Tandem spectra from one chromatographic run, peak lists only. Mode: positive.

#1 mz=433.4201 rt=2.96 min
(166.0870,7)
(181.0976,3)
(209.0917,16)
(223.1187,5)
(226.1182,4)
(227.1040,4)
(240.1447,7)
(251.1142,15)
(263.1412,4)
(268.1398,15)
(269.1238,7)
(286.1508,100)
(287.1533,8)
(288.1338,3)
(305.1610,9)
(306.1627,3)
(374.1703,5)
(399.1648,4)

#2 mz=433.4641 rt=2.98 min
(166.0859,5)
(181.0973,5)
(209.0919,15)
(226.1172,4)
(227.1019,4)
(240.1467,8)
(251.1137,14)
(252.0978,3)
(263.1399,4)
(268.1398,19)
(269.1242,6)
(286.1507,100)
(287.1541,17)
(305.1599,10)
(306.1636,4)
(374.1685,6)
(399.1645,3)

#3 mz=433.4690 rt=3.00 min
(166.0862,5)
(209.0916,14)
(223.1218,3)
(227.1038,5)
(240.1456,10)
(251.1143,11)
(252.1146,3)
(263.1400,4)
(268.1398,10)
(269.1232,7)
(286.1508,100)
(287.1541,12)
(305.1605,13)
(306.1622,5)
(328.1627,3)
(373.1867,3)
(374.1702,4)
(399.1667,4)

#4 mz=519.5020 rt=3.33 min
(197.1290,28)
(198.1317,7)
(213.1220,6)
(225.1235,4)
(243.1343,76)
(244.1375,11)
(249.1600,9)
(253.1711,3)
(277.1546,100)
(278.1572,20)
(279.1584,4)
(310.1742,16)
(311.1780,3)
(330.8305,4)
(349.1816,4)
(397.2327,4)
(413.2443,4)
(434.9000,3)
(485.2631,3)
(499.2929,3)
(505.2795,4)

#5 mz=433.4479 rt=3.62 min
(173.0923,100)
(217.1342,7)
(233.1643,57)
(234.1700,9)
(245.1285,7)
(261.1594,15)
(278.1764,5)
(320.1611,21)
(335.1540,7)
(350.1829,6)
(355.1545,5)

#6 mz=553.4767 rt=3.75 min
(166.0867,22)
(231.1132,56)
(232.1155,9)
(249.1596,3)
(259.1071,7)
(277.1185,100)
(277.1537,25)
(278.1205,16)

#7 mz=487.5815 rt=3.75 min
(166.0864,12)
(211.1445,100)
(212.1476,13)
(231.1131,24)
(232.1159,4)
(249.1583,6)
(259.1068,3)
(277.1180,48)
(277.1549,20)
(278.1222,8)
(278.1573,6)

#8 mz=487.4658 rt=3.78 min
(166.0858,5)
(211.1443,100)
(212.1478,17)
(231.1128,12)
(249.1604,7)
(277.1183,19)
(277.1547,34)
(278.1216,5)
(278.1571,6)

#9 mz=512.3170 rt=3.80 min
(197.1285,10)
(211.1444,70)
(212.1469,10)
(213.1234,18)
(214.1268,6)
(271.1746,14)
(277.1554,7)
(342.6859,7)
(409.2136,6)
(477.2587,8)
(485.2269,5)
(509.2878,6)
(512.3170,100)

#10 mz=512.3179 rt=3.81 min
(197.1270,5)
(211.1436,17)
(213.1214,11)
(271.1768,16)
(274.1369,4)
(373.4552,4)
(401.2043,5)
(409.2188,7)
(512.3176,100)

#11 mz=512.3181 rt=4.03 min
(175.1191,11)
(197.1281,11)
(213.1221,11)
(245.1296,20)
(267.1103,74)
(268.1145,15)
(271.1767,16)
(348.1998,5)
(473.2624,4)
(489.2484,8)
(497.2744,4)
(508.7951,5)
(512.3173,100)

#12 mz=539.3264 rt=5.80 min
(169.1337,36)
(170.1372,5)
(183.1142,7)
(197.1285,58)
(198.1318,6)
(211.1062,9)
(225.1228,5)
(229.1189,3)
(231.1697,17)
(232.1763,4)
(259.1456,4)
(308.1605,61)
(309.1640,10)
(310.2148,5)
(328.2226,100)
(329.2252,17)
(330.2314,3)
(379.2339,17)
(407.2281,5)

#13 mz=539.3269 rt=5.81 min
(169.1337,37)
(183.1141,7)
(197.1284,45)
(198.1323,6)
(211.1073,5)
(225.1239,10)
(227.1763,4)
(231.1709,21)
(308.1609,52)
(309.1632,14)
(313.1526,3)
(328.2226,100)
(329.2268,20)
(379.2326,14)
(380.2351,4)
(407.2288,11)
(501.5541,4)
(501.8896,4)

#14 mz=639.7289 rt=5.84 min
(169.1349,10)
(185.1650,5)
(197.1291,46)
(198.1315,9)
(199.1440,3)
(213.1596,8)
(231.1698,17)
(232.1741,3)
(296.1973,42)
(297.1996,8)
(310.2124,11)
(311.2150,4)
(357.2021,3)
(381.2856,3)
(409.2803,19)
(410.2795,5)
(427.2905,100)
(428.2942,20)
(501.5566,4)
(508.3465,9)
(526.3574,4)
(527.3564,3)

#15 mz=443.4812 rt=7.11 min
(181.0621,8)
(187.1079,100)
(188.1116,16)
(219.1489,45)
(227.0659,30)
(230.1177,11)
(233.1650,11)
(247.1430,34)
(261.1596,17)
(262.1610,8)
(267.1155,9)
(294.1440,19)
(312.1556,70)
(340.1496,46)
(341.1526,12)
(360.2292,15)

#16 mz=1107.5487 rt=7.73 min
(239.0912,9)
(245.1020,8)
(253.1065,24)
(257.1003,13)
(258.1046,6)
(259.1186,6)
(271.1172,63)
(272.1190,10)
(289.1285,22)
(303.1418,12)
(307.1380,37)
(308.1421,8)
(321.1539,100)
(321.1904,45)
(322.1572,19)
(322.1962,7)
(399.1616,10)
(417.1741,10)
(431.1899,18)
(467.2105,6)
(566.0518,6)
(1107.5363,7)

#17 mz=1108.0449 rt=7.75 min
(161.0810,5)
(161.1178,9)
(239.0921,6)
(245.1023,6)
(253.1071,20)
(253.1449,3)
(257.1017,8)
(271.1178,53)
(272.1202,8)
(285.1327,4)
(289.1278,16)
(303.1429,7)
(307.1384,28)
(308.1402,5)
(321.1543,100)
(321.1905,29)
(322.1579,18)
(322.1934,6)
(399.1638,4)
(431.1883,9)
(467.2131,7)
(481.2269,3)

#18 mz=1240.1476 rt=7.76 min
(161.1177,6)
(239.0917,5)
(243.0852,4)
(253.1071,13)
(257.1017,10)
(271.1180,44)
(272.1210,8)
(275.1121,6)
(289.1281,14)
(293.1229,5)
(303.1432,4)
(307.1386,26)
(321.1549,100)
(321.1906,30)
(322.1580,15)
(322.1946,5)
(431.1899,11)
(439.1802,21)
(440.1817,6)
(467.2112,12)
(481.2271,4)
(481.2638,6)

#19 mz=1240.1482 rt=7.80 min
(243.0863,6)
(245.1016,7)
(253.1076,12)
(257.1021,13)
(271.1176,42)
(272.1195,7)
(275.1131,8)
(289.1275,14)
(293.1230,6)
(307.1387,27)
(321.1541,100)
(321.1901,28)
(322.1576,17)
(322.1925,6)
(381.1507,5)
(403.1584,7)
(431.1909,13)
(439.1800,25)
(440.1830,6)
(453.1956,6)
(467.2105,15)
(481.2269,8)

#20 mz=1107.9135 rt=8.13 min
(161.1175,10)
(239.0921,9)
(253.1070,17)
(253.1431,7)
(257.1023,11)
(271.1182,67)
(272.1214,10)
(285.1341,9)
(289.1294,24)
(303.1433,7)
(307.1389,36)
(321.1543,100)
(321.1907,35)
(322.1562,25)
(322.1945,9)
(399.1621,6)
(431.1897,12)
(463.2117,6)
(467.2115,9)
(869.3820,6)
(870.3881,5)
(1052.8417,9)

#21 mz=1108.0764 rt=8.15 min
(161.0811,6)
(161.1169,6)
(239.0922,5)
(245.1028,6)
(253.1072,22)
(253.1436,7)
(257.1023,8)
(271.1176,57)
(272.1205,11)
(289.1283,20)
(290.1327,4)
(303.1425,7)
(307.1384,29)
(308.1418,6)
(321.1544,100)
(321.1906,36)
(322.1570,21)
(322.1950,7)
(381.1551,4)
(399.1633,5)
(431.1901,11)
(467.2118,9)

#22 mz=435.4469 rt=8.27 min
(170.0606,80)
(195.0397,70)
(221.0549,82)
(223.1117,50)
(235.1131,63)
(236.1176,65)
(245.0959,63)
(258.1271,61)
(262.1238,71)
(263.1074,100)
(280.1345,71)
(290.1569,55)
(310.1138,65)
(328.1313,38)
(345.1590,53)
(382.1573,46)
(401.1488,46)
(402.1461,39)
(418.1819,53)
(426.1911,41)

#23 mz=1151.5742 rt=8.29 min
(171.1381,14)
(177.0748,10)
(189.1472,8)
(271.1174,10)
(289.1270,10)
(321.1530,32)
(323.1329,14)
(349.2199,8)
(365.2176,8)
(426.1930,7)
(435.1972,19)
(435.6968,18)
(471.1606,12)
(869.3838,100)
(870.3870,48)
(871.3899,22)
(887.3916,10)
(888.3875,11)
(913.8483,7)
(914.3486,12)
(914.8457,7)
(1151.5702,7)

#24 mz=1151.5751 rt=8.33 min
(171.1379,9)
(177.0763,19)
(189.1493,8)
(271.1170,12)
(321.1540,10)
(323.1322,6)
(347.2061,8)
(365.2173,16)
(366.2202,9)
(426.6930,7)
(435.1954,36)
(435.6968,18)
(471.6544,7)
(681.3496,7)
(869.3839,100)
(870.3855,64)
(871.3933,27)
(887.4000,8)
(914.3546,6)
(915.3438,7)
(957.5412,7)
(1121.5646,9)

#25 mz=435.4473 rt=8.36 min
(159.0910,59)
(170.0614,81)
(207.1149,67)
(217.1005,41)
(221.0587,46)
(225.0937,43)
(227.0838,56)
(230.1286,42)
(235.1106,63)
(236.1172,58)
(245.0970,100)
(252.1370,50)
(262.1205,73)
(263.1063,65)
(280.1340,66)
(281.1162,42)
(328.1289,45)
(345.1541,63)
(382.1601,35)
(401.1510,39)
(418.1786,35)
(426.6890,35)

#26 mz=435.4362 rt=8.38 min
(159.0930,59)
(170.0621,85)
(187.0865,51)
(207.1163,56)
(209.1090,35)
(221.0920,39)
(227.0820,37)
(230.1287,40)
(235.1109,47)
(240.1380,44)
(245.0542,43)
(245.0961,81)
(252.1382,43)
(258.1234,39)
(262.1237,100)
(263.1073,90)
(280.1316,39)
(327.1425,37)
(328.1292,42)
(345.1540,37)
(402.1820,34)
(415.2092,36)

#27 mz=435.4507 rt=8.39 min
(159.0899,58)
(170.0612,86)
(195.0408,76)
(221.0567,57)
(227.0812,73)
(230.1282,55)
(233.0571,68)
(235.1120,77)
(240.1384,42)
(245.0562,55)
(245.0950,45)
(263.1057,100)
(264.1081,45)
(300.1316,40)
(327.1425,41)
(328.1284,58)
(345.1571,86)

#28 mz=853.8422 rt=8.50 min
(258.1254,14)
(315.1456,7)
(403.1640,11)
(420.1906,12)
(433.2182,13)
(438.2029,11)
(474.2020,7)
(521.2375,10)
(560.2468,14)
(578.2579,36)
(579.2642,16)
(596.2729,23)
(597.2708,8)
(649.2957,7)
(715.3451,7)
(807.3784,8)
(817.3642,19)
(818.3644,12)
(835.3774,100)
(836.3788,75)
(837.3825,14)
(838.3831,7)

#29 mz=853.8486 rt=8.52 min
(247.1124,9)
(403.1663,10)
(433.2184,17)
(438.2003,15)
(474.2012,10)
(521.2405,13)
(539.2509,11)
(560.2526,12)
(561.2518,12)
(578.2596,32)
(579.2607,10)
(596.2684,23)
(649.2955,10)
(667.3058,11)
(715.3477,15)
(764.3386,11)
(765.3356,9)
(817.3659,19)
(818.3665,12)
(835.3768,100)
(836.3795,65)
(837.3823,12)

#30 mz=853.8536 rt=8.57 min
(247.1123,7)
(258.1238,13)
(315.1461,9)
(403.1649,10)
(420.1906,7)
(433.2180,9)
(438.2011,10)
(474.2027,6)
(521.2375,9)
(560.2473,15)
(578.2590,35)
(579.2631,12)
(596.2703,14)
(649.2969,11)
(667.3050,10)
(715.3412,10)
(764.3364,9)
(817.3651,17)
(818.3684,9)
(835.3759,100)
(836.3806,55)
(837.3859,18)

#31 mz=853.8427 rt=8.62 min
(247.1120,9)
(258.1238,11)
(315.1449,5)
(403.1661,6)
(420.1915,7)
(433.2199,8)
(438.2014,11)
(521.2381,8)
(560.2495,13)
(578.2602,31)
(579.2629,12)
(596.2703,13)
(649.2964,9)
(667.3058,8)
(715.3436,9)
(764.3378,6)
(807.3812,6)
(817.3672,17)
(818.3661,9)
(835.3779,100)
(836.3802,58)
(837.3828,18)

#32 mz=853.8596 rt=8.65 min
(241.0950,8)
(247.1131,9)
(258.1229,16)
(396.1654,7)
(433.2176,8)
(539.2498,13)
(560.2498,21)
(578.2592,36)
(579.2630,9)
(596.2706,14)
(649.2996,8)
(667.3038,11)
(668.3070,7)
(715.3494,8)
(723.3104,7)
(807.3773,12)
(817.3649,18)
(818.3675,12)
(825.3932,9)
(835.3759,100)
(836.3801,58)
(837.3879,18)

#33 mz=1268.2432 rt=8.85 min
(171.1383,13)
(189.1487,9)
(243.0858,5)
(245.1018,5)
(253.1071,12)
(257.1021,10)
(271.1175,37)
(272.1209,5)
(275.1126,7)
(281.1742,6)
(289.1281,10)
(293.1231,7)
(307.1390,24)
(321.1549,100)
(322.1577,13)
(349.2216,32)
(350.2257,6)
(431.1902,10)
(439.1803,22)
(453.1953,5)
(467.2120,10)
(481.2260,5)

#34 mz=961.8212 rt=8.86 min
(253.1072,8)
(257.0992,7)
(271.1169,31)
(272.1215,7)
(275.1137,8)
(281.1735,7)
(289.1278,15)
(293.1240,9)
(307.1376,11)
(321.1544,100)
(321.1870,7)
(322.1575,26)
(349.2220,30)
(350.2238,9)
(403.1568,8)
(431.1892,8)
(439.1814,26)
(467.2101,8)
(468.2106,6)
(481.2262,7)
(509.2939,10)
(599.2499,6)

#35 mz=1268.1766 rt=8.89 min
(171.1384,8)
(189.1489,8)
(243.0868,4)
(253.1074,11)
(257.1021,8)
(271.1180,35)
(272.1212,5)
(275.1125,6)
(281.1751,5)
(289.1280,13)
(293.1232,6)
(307.1388,22)
(321.1550,100)
(322.1580,14)
(349.2220,32)
(350.2253,7)
(431.1902,9)
(439.1807,23)
(440.1830,5)
(467.2118,10)
(481.2274,5)
(509.2942,5)

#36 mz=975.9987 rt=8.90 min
(161.0816,9)
(171.1381,38)
(189.1488,17)
(239.0915,9)
(245.1026,14)
(253.1067,35)
(257.1011,13)
(271.1179,77)
(272.1203,10)
(281.1739,14)
(285.1322,8)
(289.1283,30)
(303.1443,8)
(307.1385,44)
(308.1416,8)
(321.1540,100)
(322.1574,20)
(335.2043,8)
(349.2215,38)
(431.1918,8)
(439.1795,13)
(467.2112,8)

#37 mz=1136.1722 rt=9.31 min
(161.0816,6)
(171.1384,31)
(172.1414,4)
(189.1492,16)
(239.0918,5)
(245.1017,7)
(253.1070,19)
(257.1017,11)
(271.1179,57)
(272.1212,9)
(281.1748,8)
(285.1337,4)
(289.1284,17)
(303.1431,5)
(307.1385,24)
(308.1420,5)
(321.1543,100)
(322.1572,20)
(349.2220,38)
(350.2244,7)
(431.1900,9)
(467.2115,10)

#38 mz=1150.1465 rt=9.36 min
(171.1383,17)
(189.1490,12)
(253.1075,3)
(271.1178,19)
(281.1747,5)
(285.1326,4)
(289.1279,4)
(303.1440,5)
(321.1549,100)
(322.1578,13)
(349.2222,30)
(350.2253,6)
(481.2259,4)

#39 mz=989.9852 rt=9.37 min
(161.0817,6)
(171.1380,26)
(172.1420,5)
(189.1486,11)
(190.1514,4)
(253.1056,7)
(271.1177,26)
(272.1238,8)
(281.1753,8)
(289.1277,8)
(303.1417,5)
(321.1543,100)
(322.1584,15)
(323.1591,8)
(331.2142,4)
(349.2222,27)
(350.2252,10)
(351.2289,4)
(413.1849,4)
(431.1899,4)
(481.2327,4)
(509.2963,5)

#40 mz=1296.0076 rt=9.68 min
(161.0814,7)
(171.1386,13)
(189.1482,16)
(239.0909,7)
(253.1080,16)
(257.1022,14)
(271.1163,39)
(272.1198,8)
(281.1754,9)
(289.1289,16)
(307.1378,19)
(321.1545,100)
(322.1579,16)
(349.2202,27)
(350.2253,8)
(399.1646,6)
(413.1819,7)
(431.1908,12)
(467.2126,15)
(481.2265,6)
(509.2936,7)
(627.2881,5)

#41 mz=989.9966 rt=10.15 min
(161.0808,10)
(171.1386,43)
(172.1406,5)
(189.1483,16)
(190.1528,3)
(227.0920,4)
(253.1057,5)
(259.1189,4)
(271.1173,29)
(281.1745,9)
(282.1811,4)
(285.1339,4)
(289.1282,8)
(303.1453,7)
(321.1541,100)
(322.1587,15)
(331.2105,6)
(349.2209,23)
(350.2252,8)
(657.4541,7)
(829.4402,4)
(869.3773,6)

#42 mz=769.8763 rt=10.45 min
(211.1701,14)
(219.2108,31)
(225.1859,15)
(227.1642,10)
(229.1791,11)
(237.2215,100)
(238.2247,17)
(243.1957,12)
(253.2173,13)
(255.2325,42)
(256.2345,19)
(293.2478,31)
(311.2578,60)
(329.2690,45)
(330.2737,12)
(347.2796,10)
(465.3916,12)
(479.4072,19)
(483.4037,10)
(547.4716,12)
(565.4819,25)
(583.4905,15)

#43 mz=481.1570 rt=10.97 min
(319.0935,100)
(320.0956,19)
(321.0899,11)
(376.1145,4)

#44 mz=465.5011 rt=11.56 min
(319.0936,100)
(320.0962,19)
(321.0893,10)

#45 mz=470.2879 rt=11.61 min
(319.2325,4)
(321.0947,6)
(341.2081,7)
(448.3049,25)
(465.1624,6)
(470.2877,100)

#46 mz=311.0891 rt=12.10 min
(208.9827,14)
(209.9916,12)
(222.9993,12)
(224.0056,4)
(236.0063,4)
(237.0148,4)
(251.0301,8)
(265.0820,5)
(293.0775,100)
(294.0795,11)
(295.0741,6)
(311.0876,11)

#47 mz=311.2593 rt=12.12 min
(208.9843,12)
(209.9916,12)
(210.9991,5)
(222.9996,16)
(237.0150,10)
(251.0309,10)
(265.0840,3)
(293.0775,100)
(294.0803,14)
(295.0745,8)

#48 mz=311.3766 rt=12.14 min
(208.9841,10)
(209.9915,11)
(210.9995,6)
(222.9994,11)
(237.0151,6)
(251.0311,7)
(265.0828,5)
(293.0779,100)
(294.0804,15)
(295.0744,7)

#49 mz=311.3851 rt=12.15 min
(208.9836,9)
(209.9916,12)
(210.9992,6)
(223.0000,15)
(237.0152,8)
(251.0304,7)
(265.0836,4)
(293.0784,100)
(294.0808,14)
(295.0743,5)

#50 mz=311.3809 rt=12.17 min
(208.9841,10)
(209.9916,12)
(210.9990,5)
(222.9996,14)
(237.0157,7)
(251.0303,8)
(265.0830,4)
(293.0779,100)
(294.0807,14)
(295.0727,6)

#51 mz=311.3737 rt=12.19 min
(208.9837,11)
(209.9911,10)
(210.9979,5)
(222.9994,11)
(237.0153,5)
(251.0307,8)
(265.0822,5)
(293.0780,100)
(294.0800,16)
(295.0741,7)

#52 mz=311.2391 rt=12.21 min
(208.9839,12)
(209.9931,7)
(211.0001,5)
(222.9991,16)
(237.0148,9)
(251.0318,3)
(265.0465,3)
(265.0817,7)
(293.0777,100)
(294.0812,16)
(295.0745,5)

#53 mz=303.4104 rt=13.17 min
(303.2317,100)

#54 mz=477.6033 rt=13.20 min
(303.2308,22)
(304.2352,6)
(432.3109,100)
(433.3145,20)
(434.3131,4)
(449.3325,4)
(454.2911,5)

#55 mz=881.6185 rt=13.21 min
(303.2319,32)
(304.2347,8)
(432.3102,16)
(433.3136,5)
(451.2832,7)
(451.7852,3)
(454.2929,100)
(455.2950,17)

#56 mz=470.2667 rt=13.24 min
(303.2313,5)
(432.3109,100)
(433.3138,21)
(434.3145,4)
(454.2906,8)
(455.2981,4)
(470.2641,3)

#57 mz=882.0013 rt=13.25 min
(303.2315,24)
(304.2348,5)
(432.3097,14)
(433.3113,3)
(451.2835,3)
(454.2926,100)
(455.2948,23)

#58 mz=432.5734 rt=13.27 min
(147.1186,8)
(175.1487,16)
(176.1495,4)
(177.1274,4)
(229.1951,4)
(247.1698,4)
(263.2010,6)
(267.2081,3)
(285.2202,4)
(303.2317,100)
(304.2350,25)
(305.2360,3)

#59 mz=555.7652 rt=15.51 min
(351.2773,100)
(352.2838,58)

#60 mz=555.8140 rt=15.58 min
(351.2784,100)
(352.2818,36)

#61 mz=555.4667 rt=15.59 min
(205.1956,3)
(351.2777,25)
(352.2828,3)
(353.2833,3)
(555.4652,100)

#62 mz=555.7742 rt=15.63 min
(205.1953,5)
(282.2788,3)
(351.2787,100)
(352.2819,31)
(353.2836,5)
(487.3962,3)

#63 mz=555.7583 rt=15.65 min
(282.2778,5)
(351.2787,100)
(352.2804,25)

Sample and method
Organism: Sorangium cellulosum
Mass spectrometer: maXis 4G
Sample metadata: medium: M medium; strain: So ce38; extract: culture extract; method: SPL-MS2
Study: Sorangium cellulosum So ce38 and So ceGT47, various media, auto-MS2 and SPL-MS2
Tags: myxobacteria, Sorangium cellulosum, SPL-MS2
MassIVE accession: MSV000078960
